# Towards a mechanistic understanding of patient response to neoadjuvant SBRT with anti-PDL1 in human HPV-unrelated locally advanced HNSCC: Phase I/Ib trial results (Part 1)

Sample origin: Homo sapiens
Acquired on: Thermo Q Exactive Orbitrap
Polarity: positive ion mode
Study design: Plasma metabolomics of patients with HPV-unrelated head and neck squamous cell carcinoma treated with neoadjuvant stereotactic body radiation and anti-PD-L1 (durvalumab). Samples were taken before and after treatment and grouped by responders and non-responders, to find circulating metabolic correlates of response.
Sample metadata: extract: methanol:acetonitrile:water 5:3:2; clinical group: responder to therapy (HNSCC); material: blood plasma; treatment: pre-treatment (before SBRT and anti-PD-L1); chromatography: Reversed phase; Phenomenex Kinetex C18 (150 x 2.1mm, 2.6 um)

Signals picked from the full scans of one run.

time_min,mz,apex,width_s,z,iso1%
0.63,125.021,6.8e5,1,-,-
0.63,151.048,6.8e5,3,-,-
0.63,222.868,6.2e5,1,-,-
0.63,381.079,6.0e5,1,-,-
0.63,205.068,5.4e5,2,-,-
0.63,145.049,4.9e5,1,-,-
0.63,224.865,4.3e5,1,-,-
0.63,206.894,4.1e5,1,-,-
0.63,238.841,4.1e5,1,-,-
0.63,220.067,3.8e5,2,-,-
0.63,298.052,3.4e5,4,-,-
0.63,240.839,3.0e5,1,-,-
0.64,114.066,5.4e7,1,1,5
0.64,129.066,1.5e7,2,1,5
0.64,76.076,8.0e6,1,-,-
0.64,148.060,5.6e6,4,1,6
0.64,156.042,4.7e6,2,-,-
0.64,136.048,4.3e6,1,-,-
0.64,80.949,3.1e6,4,-,-
0.64,120.066,2.7e6,3,-,-
0.64,94.066,1.9e6,2,-,-
0.64,192.024,1.5e6,2,-,-
0.64,102.055,1.1e6,4,-,-
0.64,176.103,9.7e5,4,-,-
0.64,242.562,8.5e5,1,2,24
0.64,214.006,7.7e5,2,-,-
0.64,159.076,7.5e5,4,-,-
0.64,154.059,7.4e5,2,-,-
0.64,207.998,7.0e5,2,-,-
0.64,106.050,6.9e5,4,-,-
0.64,365.105,6.7e5,3,-,-
0.64,198.085,5.8e5,3,-,-
0.64,229.980,5.8e5,2,-,-
0.64,115.064,5.7e5,1,-,-
0.64,484.116,5.2e5,2,-,-
0.64,219.026,4.7e5,3,-,-
0.64,177.024,4.2e5,2,-,-
0.64,287.938,3.8e5,1,-,-
0.64,132.077,4.3e7,2,1,4
0.64,140.068,9.9e6,1,1,5
0.64,146.117,3.1e6,2,-,-
0.64,185.032,8.1e5,3,-,-
0.64,170.033,5.0e5,2,-,-
0.64,133.074,4.4e5,1,-,-
0.64,276.119,4.1e5,3,-,-
0.64,122.027,3.2e5,2,-,-
0.65,116.071,1.3e8,1,1,6
0.65,138.055,8.0e6,1,1,7
0.65,70.066,7.7e6,1,1,5
0.65,187.058,2.8e6,1,-,-
0.65,83.022,2.1e6,1,-,-
0.65,203.052,1.9e6,5,-,-
0.65,138.052,1.9e6,1,-,-
0.65,175.108,1.6e6,2,-,-
0.65,179.048,9.3e5,2,-,-
0.65,152.032,9.0e5,4,-,-
0.65,110.060,7.6e5,2,-,-
0.65,170.042,7.3e5,3,-,-
0.65,229.118,6.1e5,1,-,-
0.65,119.084,4.9e5,2,-,-
0.65,121.072,4.6e5,1,-,-
0.65,201.030,4.3e5,2,-,-
0.65,117.068,4.1e5,1,-,-
0.65,141.066,3.6e5,2,-,-
0.65,244.079,3.0e5,1,-,-
0.66,118.086,1.3e8,2,1,5
0.66,204.123,6.1e7,1,1,9
0.66,72.082,3.7e7,1,-,-
0.66,182.081,2.1e7,1,-,-
0.66,160.133,1.3e7,1,-,-
0.66,130.086,1.2e7,1,1,6
0.66,144.102,9.4e6,2,1,7
0.66,137.046,5.7e6,2,-,-
0.66,136.076,5.0e6,1,-,-
0.66,218.138,4.0e6,1,-,-
0.66,239.063,4.0e6,3,1,9
0.66,186.112,2.2e6,1,-,-
0.66,212.999,2.1e6,1,1,18
0.66,102.128,2.0e6,2,-,-
0.66,203.139,1.6e6,1,-,-
0.66,148.097,1.5e6,1,-,-
0.66,172.977,1.2e6,2,-,-
0.66,139.050,1.1e6,1,-,-
0.66,261.045,1.1e6,3,-,-
0.66,173.092,9.1e5,2,-,-
0.66,84.081,8.3e5,3,-,-
0.66,119.016,8.1e5,1,-,-
0.66,188.128,8.1e5,1,-,-
0.66,174.014,7.4e5,1,-,-
0.66,277.019,6.5e5,3,-,-
0.66,221.059,5.9e5,1,-,-
0.66,348.070,5.3e5,5,-,-
0.66,189.073,5.2e5,1,-,-
0.66,85.029,5.0e5,2,-,-
0.66,154.084,4.8e5,2,-,-
0.66,189.123,4.6e5,1,-,-
0.66,441.110,3.4e5,1,-,-
0.66,231.097,3.3e5,3,-,-
0.66,151.061,3.0e5,2,-,-
0.66,135.003,5.1e6,2,-,-
0.66,132.987,2.2e6,1,-,-
0.66,172.133,1.5e6,2,1,11
0.66,310.976,1.2e6,2,-,-
0.66,150.977,9.5e5,2,-,-
0.66,307.083,7.8e5,2,-,-
0.66,148.961,7.2e5,1,-,-
0.66,176.066,6.2e5,1,-,-
0.66,332.958,5.1e5,2,-,-
0.66,124.039,4.4e5,2,-,-
0.66,326.950,3.7e5,2,-,-
0.66,154.990,3.7e5,2,-,-
0.66,348.932,3.0e5,1,-,-
0.67,132.102,6.2e7,2,1,7
0.67,86.097,2.4e7,2,1,5
0.67,166.086,8.9e6,2,1,10
0.67,76.040,1.4e6,17,-,-
0.67,167.013,1.1e6,2,-,-
0.67,232.154,8.2e5,2,-,-
0.67,205.097,7.5e5,2,-,-
0.67,173.078,7.4e5,3,-,-
0.67,188.071,6.5e5,2,-,-
0.67,148.043,5.5e5,2,-,-
0.67,241.104,4.0e5,5,-,-
0.67,133.061,4.0e5,4,-,-
0.67,155.043,3.3e5,4,-,-
0.67,260.106,3.2e5,1,-,-
0.67,83.061,1.5e7,8,1,5
0.67,142.948,1.2e7,2,-,-
0.67,130.050,1.2e7,4,1,5
0.67,217.082,7.6e6,4,1,8
0.67,147.076,6.3e6,4,-,-
0.67,74.061,5.4e6,7,1,5
0.67,164.930,5.3e6,2,-,-
0.67,158.922,4.0e6,2,-,-
0.67,180.904,3.7e6,2,-,-
0.67,262.906,2.7e6,2,-,-
0.67,126.022,1.9e6,4,-,-
0.67,278.880,1.7e6,2,-,-
0.67,134.045,1.6e6,4,-,-
0.67,136.062,1.4e6,78,-,-
0.67,74.097,1.4e6,11,-,-
0.67,84.045,1.1e6,5,-,-
0.67,196.878,1.0e6,2,-,-
0.67,88.040,9.6e5,4,-,-
0.67,255.037,9.4e5,3,-,-
0.67,174.896,8.9e5,2,-,-
0.67,178.008,8.6e5,2,-,-
0.67,189.087,8.2e5,5,-,-
0.67,120.966,6.4e5,4,-,-
0.67,102.067,6.4e5,5,-,-
0.67,88.076,6.0e5,8,-,-
0.67,124.938,6.0e5,2,-,-
0.67,382.865,5.7e5,2,-,-
0.67,222.888,5.4e5,1,-,-
0.67,156.027,5.0e5,2,-,-
0.67,153.066,4.9e5,2,-,-
0.67,126.055,4.9e5,62,-,-
0.67,183.974,4.6e5,2,-,-
0.67,398.839,4.6e5,2,-,-
0.67,238.862,4.4e5,3,-,-
0.67,300.862,4.3e5,2,-,-
0.67,359.022,4.3e5,2,-,-
0.67,284.888,4.3e5,1,-,-
0.67,146.081,4.2e5,10,-,-
0.67,381.004,4.1e5,2,-,-
0.67,96.045,4.0e5,2,-,-
0.67,171.076,3.7e5,5,-,-
0.67,160.920,3.0e5,2,-,-
0.67,193.983,3.0e5,2,-,-
0.68,240.925,9.8e5,3,-,-
0.68,258.110,7.4e5,4,-,-
0.68,218.984,4.3e5,6,-,-
0.68,294.854,3.8e5,2,-,-
0.68,100.076,3.6e5,14,-,-
0.68,256.898,3.1e5,3,-,-
0.71,98.985,1.9e7,5,-,-
0.71,140.011,5.0e6,4,1,2
0.71,79.022,2.2e6,13,1,2
0.71,191.102,1.3e6,5,1,9
0.71,177.087,1.0e6,7,1,6
0.71,131.010,7.9e5,4,-,-
0.71,205.082,5.6e5,5,-,-
0.71,219.097,4.2e5,4,-,-
0.71,206.121,3.0e5,5,-,-
0.71,143.034,3.0e5,68,-,-
0.71,101.071,4.5e5,8,-,-
0.72,263.123,6.0e5,4,-,-
0.72,385.980,3.5e5,4,-,-
0.72,162.076,3.4e5,7,-,-
0.73,205.118,3.0e6,7,-,-
0.74,249.108,7.5e6,4,1,9
0.74,235.092,3.8e6,4,1,8
0.74,177.102,2.1e6,4,1,10
0.74,123.055,1.3e6,6,1,7
0.74,293.097,1.0e6,3,1,11
0.74,148.043,4.8e5,6,-,-
0.74,146.027,4.1e5,5,-,-
0.74,323.980,3.3e5,5,-,-
0.75,223.063,1.9e6,68,1,4
0.75,371.101,1.0e6,77,-,-
